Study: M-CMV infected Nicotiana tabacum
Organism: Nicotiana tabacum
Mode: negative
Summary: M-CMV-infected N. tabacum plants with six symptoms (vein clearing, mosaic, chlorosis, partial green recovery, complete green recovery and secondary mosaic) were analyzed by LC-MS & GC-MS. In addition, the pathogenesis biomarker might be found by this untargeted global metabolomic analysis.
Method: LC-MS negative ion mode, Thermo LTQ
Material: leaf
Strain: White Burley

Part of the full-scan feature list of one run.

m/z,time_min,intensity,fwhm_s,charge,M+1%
356.3,5.08,1.2e3,4,-,-
700.1,5.08,1.2e3,3,-,-
745.4,5.08,1.2e3,6,-,-
589.2,5.08,1.2e3,4,-,-
717.3,5.08,1.1e3,8,-,-
537.3,5.08,7.2e2,3,-,-
420.5,5.08,7.2e2,5,-,-
183.1,5.09,5.4e3,31,-,-
566.9,5.09,3.6e3,2,-,-
482.4,5.09,2.9e3,2,-,-
181.1,5.09,2.8e3,20,-,-
941.0,5.09,1.7e3,2,-,-
568.2,5.09,1.4e3,6,-,-
581.0,5.09,1.4e3,3,-,-
481.4,5.09,1.4e3,10,-,-
673.4,5.09,1.1e3,4,-,-
627.5,5.09,1.0e3,6,-,-
390.6,5.09,9.1e2,5,-,-
425.4,5.09,8.5e2,8,-,-
688.7,5.09,8.4e2,4,-,-
247.1,5.09,8.0e2,27,-,-
437.3,5.09,5.4e3,2,-,-
593.1,5.09,3.0e3,4,1,52
257.2,5.09,2.9e3,2,-,-
651.5,5.09,2.7e3,7,1,38
698.3,5.09,2.1e3,2,-,-
451.4,5.09,1.1e3,12,-,-
687.5,5.09,9.7e2,5,-,-
529.4,5.09,7.6e2,12,-,-
791.6,5.10,4.4e3,3,1,67
335.4,5.10,2.8e3,5,-,-
591.2,5.10,1.5e3,5,-,-
440.6,5.10,1.5e3,14,-,-
379.1,5.10,1.2e3,3,-,-
787.1,5.10,1.1e3,4,-,-
423.3,5.10,7.8e2,6,-,-
531.5,5.10,7.3e2,9,-,-
907.4,5.10,7.2e2,3,-,-
579.1,5.11,3.8e3,2,-,-
545.4,5.11,2.8e3,7,1,45
